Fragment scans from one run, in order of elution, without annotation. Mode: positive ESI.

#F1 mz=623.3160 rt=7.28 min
127.0743 8
137.1072 10
183.1259 7
221.0859 9
233.0992 8
245.1277 17
471.1796 7
493.1927 9
522.7719 10
522.8964 10
526.1697 7
536.2610 7
590.3210 12
605.2364 15
606.3022 7
606.3379 12
615.9654 8
623.3104 100

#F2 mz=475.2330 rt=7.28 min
116.9991 58
139.1209 58
167.1059 55
187.0746 71
191.1201 56
263.1689 61
277.1428 78
285.1636 52
307.6751 56
317.2080 58
334.1413 67
335.1262 53
381.1786 55
404.2446 62
416.2053 100
433.9734 67
434.1786 52
457.2467 67

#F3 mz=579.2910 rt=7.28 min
99.0440 41
99.0792 60
107.0576 68
169.0936 73
190.0988 34
275.1575 40
286.1507 51
350.1557 45
381.6682 40
443.2442 34
465.2584 46
477.2402 57
523.8348 42
545.1736 41
550.2943 100
550.3110 41
562.2799 49
562.4244 46

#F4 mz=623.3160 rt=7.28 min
144.0856 3
223.1241 3
248.1436 3
292.1448 3
303.1635 3
317.1941 3
327.0967 6
384.1442 3
424.2600 4
462.3025 8
470.7211 4
473.2659 3
501.3364 3
525.3140 3
545.2997 4
560.4199 3
606.3176 5
623.3250 100

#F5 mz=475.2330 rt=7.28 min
154.0376 75
166.1247 100
232.1664 50
237.0815 59
247.1370 63
275.1623 60
276.0674 53
287.2457 50
302.2168 56
335.1330 75
348.2296 99
349.1124 57
376.1537 74
412.7244 57
431.2091 60
434.1225 63
435.1812 63
435.1978 69

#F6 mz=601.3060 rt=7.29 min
179.1109 31
183.1592 45
319.1594 60
405.7027 46
441.2443 36
470.2851 100
483.7606 37
516.1376 31
537.8252 42
539.2905 32
555.3297 52
563.2979 63
566.3647 34
569.3728 36
572.2892 49
572.8215 34
592.3155 48
596.3467 82

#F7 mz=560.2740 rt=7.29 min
201.0649 53
206.1291 99
231.0779 46
231.1606 49
248.1692 66
265.1102 91
283.0939 48
356.1845 83
399.7401 73
425.1546 63
433.0837 55
433.2497 66
454.7458 61
478.2923 84
517.2819 62
531.2844 100
544.2537 58
551.2801 65

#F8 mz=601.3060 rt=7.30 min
179.1110 18
208.0850 17
217.1236 18
268.1294 16
323.1455 16
328.2129 19
331.1214 20
368.2097 17
373.1617 29
396.2248 16
406.1755 18
459.2310 31
497.7836 42
525.2806 15
572.3036 100
572.8008 19
573.3068 22
583.1562 16

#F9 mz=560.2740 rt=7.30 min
205.9888 68
225.1243 51
237.1464 50
251.1013 100
271.0315 77
275.1661 52
294.1655 86
303.1524 55
321.1894 50
390.2764 65
437.1713 75
501.3312 54
538.2973 70
542.2502 87
542.3519 89
551.2803 60
551.7869 62
552.3188 48

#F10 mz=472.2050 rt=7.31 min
149.0190 26
164.1221 20
176.1513 21
237.0772 30
260.0958 20
274.1853 19
305.1448 15
327.2271 15
333.1415 58
334.1465 17
339.1869 19
341.2301 17
341.8414 16
349.1068 62
349.1247 100
356.1074 36
373.1525 17
454.3523 32

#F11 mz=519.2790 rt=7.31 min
99.0469 100
111.0834 43
120.0904 38
255.1118 76
322.1264 54
335.2825 68
350.8161 52
369.1653 47
394.2391 72
433.8281 42
439.1591 50
443.2977 86
447.2958 43
483.3881 44
484.3646 47
501.2253 53
502.2539 59
502.3062 48

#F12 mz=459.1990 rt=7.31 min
111.0861 48
135.0823 38
157.1072 36
170.1171 92
187.1528 45
235.1040 63
287.1705 50
291.1998 42
306.1781 42
337.0806 87
343.1312 37
343.1410 100
387.1939 37
397.0569 44
402.2889 57
403.1556 47
431.1579 44
441.2100 44

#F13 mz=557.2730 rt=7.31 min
99.0836 48
205.1176 56
217.1298 60
249.1185 100
250.1393 52
259.0642 66
267.1332 52
267.1765 65
333.1856 51
400.1819 76
427.2810 55
427.6678 52
458.3017 55
465.2600 92
471.1808 52
512.3474 58
539.4175 68
549.7696 71

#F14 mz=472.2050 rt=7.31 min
85.0698 8
114.0989 6
149.0243 11
189.0534 10
193.0458 10
210.1141 6
225.0795 7
298.0417 7
316.1591 6
333.1429 13
349.1180 100
349.2051 6
350.1359 10
364.2146 6
384.2720 7
414.1129 12
454.3348 6
455.2354 9

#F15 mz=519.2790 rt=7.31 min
222.1265 21
224.1408 16
253.1434 44
255.1020 15
257.1687 21
294.2448 18
339.2070 19
350.1401 17
354.1350 18
414.1921 17
427.1113 16
431.1527 24
434.2151 21
447.3021 16
448.3077 16
462.2343 20
502.2051 16
519.2817 100

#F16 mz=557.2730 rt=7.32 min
83.0860 53
197.0808 45
239.1415 49
253.1084 48
264.2155 45
289.0761 45
295.1534 50
317.0768 41
337.1360 48
351.7158 100
399.1831 47
403.1960 82
526.2875 45
528.7777 81
529.2789 43
529.6406 40
541.2391 41
541.2991 93

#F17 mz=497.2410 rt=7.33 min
124.0896 76
179.1090 68
218.1073 73
219.1108 97
240.1358 65
242.1421 79
295.1860 80
296.2507 61
331.1942 68
365.1486 97
395.1918 100
407.8999 96
435.2431 62
437.2171 86
437.3573 75
456.1041 85
456.1296 69
456.1996 72

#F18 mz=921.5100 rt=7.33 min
173.0972 1
319.2137 1
437.2641 2
556.6253 1
612.2463 1
623.3781 1
683.3691 1
749.3007 1
784.4767 2
807.3358 1
824.1984 1
878.4268 1
881.4277 2
886.2004 1
905.1182 2
912.3469 1
912.7880 1
921.5056 100

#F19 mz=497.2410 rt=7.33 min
100.0437 31
101.0667 50
107.0877 59
121.0646 32
137.1246 41
177.0966 44
197.1393 56
201.0922 34
229.1335 69
261.8900 38
264.1659 39
265.1637 48
273.1247 34
307.1374 44
323.1971 34
399.2426 58
456.0983 100
480.2555 69

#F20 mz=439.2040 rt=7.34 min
72.0850 6
125.1095 9
133.0879 7
189.1705 6
238.2156 7
253.0823 6
254.1373 11
290.1835 6
326.1578 100
327.1549 6
343.1868 8
392.1902 6
393.2555 8
396.3178 8
398.2354 8
399.1127 6
403.3127 6
409.1714 6

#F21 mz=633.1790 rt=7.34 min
273.1787 52
303.1720 61
372.1776 52
408.1867 56
437.2214 78
458.2248 48
462.6902 78
464.2848 76
473.3593 100
485.1751 48
489.3040 69
492.3268 49
494.2892 74
575.0118 52
589.8273 51
599.8190 53
601.7709 52
624.3154 49

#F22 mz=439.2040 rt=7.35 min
105.0703 18
120.0411 11
152.1127 10
170.1190 15
220.1035 11
232.1461 12
245.1619 20
254.1353 14
254.1564 11
277.2036 14
323.2843 14
326.1513 26
326.1641 100
327.1524 11
327.1604 20
329.2135 17
381.1508 11
395.2212 11

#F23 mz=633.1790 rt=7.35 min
98.1000 47
112.1166 43
121.1109 100
207.0682 51
214.1059 93
283.1753 66
315.1441 53
351.2813 48
359.1828 46
378.1757 47
397.2104 48
441.3381 48
517.2293 92
587.7229 45
592.3932 46
592.8528 46
616.3856 48
626.2943 87

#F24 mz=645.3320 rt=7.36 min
121.0287 54
157.0492 41
335.2408 52
507.7529 42
514.2645 43
516.3317 42
522.1705 55
533.5825 44
541.0819 46
541.5641 49
544.5948 59
553.7283 98
564.1608 52
570.8083 50
605.1232 42
616.3535 100
623.9510 41
636.3419 42

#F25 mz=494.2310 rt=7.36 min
105.0359 26
123.0469 29
207.1049 31
242.1886 30
261.0770 27
264.1189 57
315.1618 25
325.0730 29
338.2139 40
358.1810 34
382.2774 43
388.7977 33
416.2533 46
437.0310 38
465.2357 50
477.2568 40
477.3376 30
494.2294 100

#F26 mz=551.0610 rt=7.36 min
112.1165 29
121.1105 48
179.0347 100
207.0694 35
221.0681 27
229.0487 86
229.0583 36
277.1323 38
278.1427 39
362.1783 30
388.6576 54
469.0826 35
469.1981 30
499.3044 29
511.1448 34
511.1739 32
533.2377 35
533.2952 45

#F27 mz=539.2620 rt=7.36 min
107.0765 30
123.0454 29
228.1702 46
240.1466 45
243.1415 34
263.1751 32
265.1207 40
310.1349 39
344.6789 43
367.1810 42
372.2755 33
394.2063 30
421.2711 36
426.2148 29
493.2528 30
509.7811 29
523.2403 33
529.7919 100

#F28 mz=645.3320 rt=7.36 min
130.0180 34
157.0449 30
193.1128 35
195.0651 30
207.0755 47
250.1936 27
345.1405 64
393.2115 31
410.2249 57
413.1208 31
415.2660 31
420.1864 100
434.0658 27
499.1599 33
521.2956 30
529.2687 73
584.3496 35
601.7869 48

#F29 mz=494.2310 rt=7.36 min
247.1783 26
254.2305 34
265.1079 28
265.1174 49
281.1431 37
291.2104 39
323.1924 23
353.1803 38
413.2242 26
432.2553 35
437.1548 49
439.1657 24
453.1995 22
465.7536 60
466.2485 35
477.3582 27
477.3804 24
494.2240 100

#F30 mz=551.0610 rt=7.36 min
179.0380 91
207.0647 63
208.1150 26
210.1625 28
228.1854 21
229.0480 100
229.0665 29
230.0585 32
301.1213 23
301.1675 44
303.1584 21
335.2018 31
397.1413 21
411.0482 24
413.1218 33
417.2320 20
433.1889 20
511.1568 21

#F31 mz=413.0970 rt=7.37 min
121.0329 7
135.1192 2
149.0227 39
149.0326 13
150.0271 5
150.0388 2
157.1108 3
189.0551 35
190.0624 4
207.0637 15
241.0479 3
247.1067 6
274.1072 2
297.0407 100
298.0433 9
355.0683 4
355.0850 16
378.2370 2

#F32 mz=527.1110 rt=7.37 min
108.0545 37
109.0670 41
201.1663 53
209.0784 48
237.1046 72
249.1387 38
277.0998 41
281.1654 52
282.1816 61
288.1358 55
319.2357 41
329.1250 56
449.3241 100
453.2026 40
463.1909 46
467.0834 69
510.2982 38
510.3245 62

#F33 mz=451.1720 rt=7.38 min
72.0463 51
112.1154 51
123.0465 48
153.0516 57
177.0916 68
238.1030 47
243.0750 49
258.1514 58
299.2169 52
315.0951 47
335.1851 47
362.2457 93
367.1044 54
378.7202 100
391.2173 98
405.2201 65
406.2346 51
411.2051 53

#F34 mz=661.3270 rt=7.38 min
169.0464 4
174.0370 4
219.1398 2
247.2196 4
312.1834 3
400.1756 2
402.1451 3
417.1589 3
417.2767 4
505.2929 5
529.4206 4
545.0793 4
570.3478 4
571.2996 4
590.7845 2
643.8476 3
644.3088 4
661.3314 100

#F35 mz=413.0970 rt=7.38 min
124.0837 3
149.0238 54
150.0263 4
171.0471 4
184.1751 4
189.0563 47
207.0646 9
238.0996 3
241.0503 7
249.1268 3
251.1282 4
297.0406 100
298.0444 16
339.1061 4
355.0823 21
356.0879 7
373.1186 5
373.2034 6

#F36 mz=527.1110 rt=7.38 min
169.0896 55
173.0922 51
187.1147 54
221.1241 49
256.0912 49
267.1234 49
271.1353 62
298.1376 51
353.2029 78
357.1082 55
360.2578 55
404.3129 86
409.7129 72
481.2753 50
485.2974 54
487.2791 54
492.7540 47
497.3001 100

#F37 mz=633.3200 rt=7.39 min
171.0872 55
281.1665 51
297.1814 45
300.2129 58
306.1451 59
391.2376 56
409.2174 46
440.2149 47
478.8412 100
502.2307 44
506.2579 63
540.7802 42
541.3011 47
563.8383 45
571.3471 50
583.2960 44
612.2500 59
616.3557 51

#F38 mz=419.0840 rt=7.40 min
109.1101 50
123.0831 52
149.0233 57
179.0708 54
180.1437 46
186.1403 44
239.1036 64
276.2053 100
278.1682 49
290.2243 46
302.2257 67
304.1263 45
319.0600 45
347.7086 93
373.1844 48
392.1921 52
402.2191 56
402.3378 63

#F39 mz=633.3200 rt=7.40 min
166.0910 37
267.2025 36
272.2175 48
314.2272 35
316.2459 38
347.2109 36
368.2041 50
381.1710 41
436.3549 38
507.8098 100
512.3244 69
573.1627 42
583.9368 60
593.2988 54
596.6895 61
599.2359 64
624.3334 55
625.3330 47

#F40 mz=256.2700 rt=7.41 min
71.0891 34
129.0662 21
137.1034 20
141.0688 25
144.1763 66
144.1847 20
157.0884 44
158.0923 22
179.1487 39
183.0510 30
184.1212 28
185.1240 100
186.1255 23
194.1062 30
198.1281 53
199.1347 54
213.1555 57
238.1570 25

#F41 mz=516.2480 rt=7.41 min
219.1024 39
229.1576 31
241.0824 34
273.1367 33
312.2369 44
395.1336 31
415.2607 44
431.1343 31
435.0716 44
435.0860 67
442.2667 30
456.2547 43
475.2145 32
487.2565 100
487.2675 36
498.2737 30
507.2606 43
508.2307 40

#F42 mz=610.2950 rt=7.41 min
147.1020 11
206.0976 16
239.1294 13
295.1288 11
329.9978 14
336.2259 16
351.2654 12
391.1610 12
444.1517 11
458.1999 19
468.0156 12
478.2399 17
493.2128 15
499.2082 11
517.2318 10
549.2222 16
592.2507 20
610.2949 100

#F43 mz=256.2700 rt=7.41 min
70.0700 28
105.0700 26
129.0688 23
143.0771 30
144.1750 100
144.1921 36
155.0828 41
156.0823 23
173.0964 18
184.1158 34
189.0189 19
200.1475 24
211.0558 24
211.0755 22
212.1524 23
213.1549 21
215.1068 25
232.0864 25

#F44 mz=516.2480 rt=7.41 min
129.0877 42
147.0839 59
153.0625 48
204.1500 44
263.2133 54
266.1072 42
274.1607 43
276.2386 58
301.2005 41
329.2221 61
331.1890 59
371.0402 100
435.0908 53
447.2456 68
457.2343 45
487.2362 95
487.7485 44
498.3529 44

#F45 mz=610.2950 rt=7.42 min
208.1386 12
213.1148 11
227.1233 14
275.1594 11
307.1571 15
309.1935 11
362.1848 10
406.2027 15
409.2050 14
426.1895 10
431.2164 14
467.0800 11
467.1980 23
469.0965 11
540.3126 10
560.3548 16
592.8090 11
610.2931 100

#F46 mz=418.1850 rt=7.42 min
143.0962 55
163.0404 70
170.1268 100
202.1457 85
216.1102 61
220.1257 52
224.1112 59
251.1013 50
262.1229 62
290.1882 54
335.6633 64
349.2164 66
355.2056 82
359.2081 58
373.2041 54
375.2122 65
379.1788 59
382.1027 65

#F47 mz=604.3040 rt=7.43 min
197.1227 54
221.1215 49
268.1025 55
291.0957 57
300.1938 56
315.1748 48
321.1367 100
350.1709 46
351.1958 51
353.1838 45
383.2155 62
384.0981 79
457.7504 46
501.3109 50
548.3266 76
565.1254 46
570.8016 55
575.8157 76

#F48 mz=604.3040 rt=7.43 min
87.0448 45
143.1056 60
181.0809 42
184.0744 43
193.0644 55
258.1368 84
266.1230 43
329.1116 53
376.1628 51
461.8588 49
543.2876 49
553.2650 46
558.3376 43
559.3513 73
575.8254 55
586.3372 100
587.3317 67
595.8454 51

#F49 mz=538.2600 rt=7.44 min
179.1102 55
203.0734 39
256.1760 64
265.1099 37
345.1451 35
350.0867 44
350.6912 49
366.1612 38
392.1923 37
417.1725 46
432.9991 39
463.1999 51
486.7649 39
509.2577 60
509.2734 100
509.7560 76
511.2711 35
529.7917 59

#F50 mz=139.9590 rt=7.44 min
80.9756 19
98.9828 7
99.0135 10
100.0736 5
113.0402 6
113.0481 17
115.0574 100

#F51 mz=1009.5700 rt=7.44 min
583.2413 1
687.6870 1
806.4830 2
823.4267 1
850.2207 1
868.7231 2
878.4808 1
881.3664 1
894.9107 1
924.5330 2
968.4865 2
970.7639 2
974.5347 1
982.7676 2
993.6015 2
1001.4311 1
1001.4700 1
1009.5582 100

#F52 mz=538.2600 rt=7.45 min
120.0759 62
125.0989 52
137.0610 52
191.0491 56
218.1614 52
226.0518 73
257.1485 79
337.2035 55
339.1786 56
365.3199 73
433.2581 73
478.2350 69
509.2479 73
509.2625 97
509.7573 97
509.7729 93
521.2798 98
529.7834 100

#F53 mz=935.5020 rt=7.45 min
209.1262 4
269.1080 3
388.1949 6
515.2933 3
638.2313 6
745.2807 5
755.7163 4
801.3264 3
812.9304 6
815.9388 3
851.2270 3
889.3193 5
890.0126 5
895.0144 4
903.7178 3
918.4324 6
927.3751 7
935.4985 100

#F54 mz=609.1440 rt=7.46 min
123.0826 6
147.1100 7
149.0257 6
207.0557 7
207.0660 27
229.0488 100
265.1056 51
265.1167 58
266.1155 10
296.1704 7
302.2122 6
345.0664 7
371.9690 8
466.2753 8
509.3189 9
512.5681 6
548.2433 7
554.2707 7

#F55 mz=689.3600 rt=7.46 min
183.1196 66
293.1150 58
322.1326 57
341.1398 75
392.1812 58
496.7321 100
508.2398 70
537.3396 58
560.5450 89
587.3368 55
590.7552 55
597.3584 58
617.2887 62
621.9262 68
629.4376 55
671.4081 60
672.3240 83
672.4880 83

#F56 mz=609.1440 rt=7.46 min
97.0654 16
149.0297 15
196.1852 15
207.0623 39
207.0763 15
229.0480 100
230.0541 23
265.0957 12
265.1123 88
265.1250 18
321.1657 18
337.1502 14
391.2428 13
477.2483 17
527.1702 20
549.2910 13
569.7919 16
591.3281 22

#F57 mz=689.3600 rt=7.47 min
121.1035 50
133.0833 56
181.7783 59
244.1249 63
249.1236 84
305.0571 51
367.2272 61
394.1351 49
459.2974 100
466.1764 51
506.2122 79
521.2416 56
589.1461 49
603.1104 49
630.6089 54
646.3558 57
671.2785 56
682.7001 73

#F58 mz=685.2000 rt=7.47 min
124.1227 64
223.1332 73
229.0587 93
265.0952 69
265.1040 57
267.1216 87
276.1156 56
291.0955 56
359.1442 56
421.1093 57
455.2819 66
470.2729 63
471.1809 74
565.1959 89
604.2889 57
614.2779 100
615.8760 70
656.3464 73

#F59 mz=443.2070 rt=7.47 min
97.1118 20
109.0643 18
124.0864 18
147.1212 28
150.0991 19
174.1013 23
181.0209 19
203.1511 23
208.0948 18
229.1967 22
255.1018 17
316.2602 23
329.1801 19
331.2224 35
346.3574 23
401.2038 25
425.1967 51
443.2018 100

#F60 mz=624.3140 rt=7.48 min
169.0885 9
207.0622 11
250.0736 10
262.1421 13
279.1365 11
282.1537 9
311.1497 14
371.1800 9
436.2390 10
460.2589 12
475.2611 10
534.3740 10
537.1253 8
581.1686 8
584.2658 10
595.3284 11
607.3316 8
624.3184 100

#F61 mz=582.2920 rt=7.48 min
112.1060 22
165.0919 23
173.0822 31
193.0794 22
212.0891 23
312.1475 21
312.2263 33
327.0938 27
364.1538 28
373.2259 22
378.7231 31
441.1996 40
455.1329 24
457.8627 21
519.1434 23
537.2178 27
537.2864 23
543.1403 100

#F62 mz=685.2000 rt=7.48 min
196.0775 34
212.1707 48
223.1347 78
252.1749 34
265.1199 45
295.1325 32
300.1772 42
306.1700 40
350.1259 38
394.1659 35
420.7295 39
421.2471 34
457.7551 38
625.3107 100
637.3771 34
641.3068 50
672.3226 34
677.8803 35

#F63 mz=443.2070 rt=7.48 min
83.0824 57
119.0911 53
153.1304 66
154.0944 100
189.0883 66
232.2072 67
249.0838 66
259.1356 79
264.1371 81
271.1377 60
275.1678 97
290.1754 71
296.1956 60
302.1667 72
308.1728 60
399.1675 70
402.2003 55
403.2174 67

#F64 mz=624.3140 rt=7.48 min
81.0367 84
125.0948 64
151.0773 71
166.1287 99
175.0858 68
181.0822 78
253.1146 97
338.1969 100
339.1673 67
351.1746 68
353.1173 68
397.6948 91
459.1778 77
467.3073 86
468.2569 68
470.1721 70
584.2123 65
616.7972 74

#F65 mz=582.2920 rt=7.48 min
89.0650 13
149.0335 8
206.0611 10
233.0991 7
237.1890 8
260.2110 9
290.6913 11
293.1801 9
343.1499 7
349.2020 9
372.2893 14
543.1463 38
543.1794 13
547.2672 7
547.3290 10
557.5912 10
565.3150 8
582.2958 100

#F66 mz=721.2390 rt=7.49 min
112.0444 1
125.0290 1
155.1127 1
178.1613 1
227.1140 1
332.3157 1
374.1494 2
376.1266 1
395.2415 1
515.2310 1
542.2696 1
587.1298 1
599.3391 1
625.2621 2
631.3254 2
683.8312 1
713.0704 1
721.2493 100

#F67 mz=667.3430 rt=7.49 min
133.0882 4
193.0864 5
235.1376 5
245.1347 5
265.0995 9
319.1893 5
363.7346 4
389.3147 7
419.1499 4
423.2304 4
443.1431 7
519.3524 5
585.9868 4
616.7818 4
649.3631 8
650.3182 7
661.0399 4
667.3505 100

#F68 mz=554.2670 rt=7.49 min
72.0833 99
125.1064 99
138.0754 62
153.1178 74
181.0910 62
215.1364 57
237.1431 61
265.1138 91
285.1328 74
363.1830 58
367.2078 57
405.2709 62
424.2167 100
439.2561 78
486.7858 68
492.2371 70
493.7700 72
547.7159 86

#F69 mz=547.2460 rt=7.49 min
112.0887 43
136.0801 51
207.1059 65
237.1190 42
253.0612 70
307.1619 49
350.2017 50
360.2809 46
393.2002 93
431.1876 80
445.2157 100
465.2617 44
472.2256 46
487.2646 48
489.2528 42
501.2482 78
501.2752 64
529.3201 53

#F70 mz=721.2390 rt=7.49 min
177.0679 2
249.1143 1
309.1111 2
373.1551 2
390.2113 2
421.1314 1
469.2486 1
472.3057 1
496.9162 1
497.2835 1
497.3592 3
507.8666 1
590.9564 1
612.8763 1
621.5832 1
635.1450 1
696.3756 1
721.2468 100

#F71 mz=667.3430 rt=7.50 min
139.0838 9
166.1011 9
199.1175 24
294.2151 10
357.2886 9
392.2528 8
443.1383 17
465.4278 23
492.7534 10
518.2948 9
534.1469 11
598.2354 9
645.8147 10
649.2831 9
649.4241 12
650.3618 21
659.3596 10
667.3355 100

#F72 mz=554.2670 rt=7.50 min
113.0671 36
147.1166 45
157.1307 39
190.0581 38
197.1197 52
201.1349 41
207.0647 39
239.1009 34
261.1625 31
324.1428 36
360.2018 41
425.2507 38
437.1787 54
442.7341 100
514.2014 43
536.2006 45
536.3061 36
536.3349 38

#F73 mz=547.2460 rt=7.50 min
133.0811 22
219.1032 20
261.1323 13
271.1556 13
330.1931 16
369.8668 31
391.1963 14
394.1263 20
401.1982 16
417.1558 23
434.1984 16
478.7762 12
489.2475 16
507.2482 13
511.3139 14
519.8041 51
530.2913 13
547.2504 100

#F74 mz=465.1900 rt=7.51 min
120.0883 39
199.1249 38
204.0996 44
215.0566 40
215.1107 42
269.0847 47
284.0765 64
303.1345 58
365.2039 40
377.2732 55
387.2278 54
405.2216 63
406.2366 38
413.7602 100
418.2675 59
437.1866 59
438.1780 38
449.2091 50

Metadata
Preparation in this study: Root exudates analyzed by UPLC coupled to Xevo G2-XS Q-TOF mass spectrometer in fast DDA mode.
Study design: Root exudates of about 19 cover crop species were profiled by untapped LC-MS/MS in data-dependent acquisition mode. Each species has about three replicates, alongside pooled QC and blank samples. The design supports comparing exudate profiles between species.
Run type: pooled QC
Dataset: CoverCrop RootExudates LCMS/MS DDA
MassIVE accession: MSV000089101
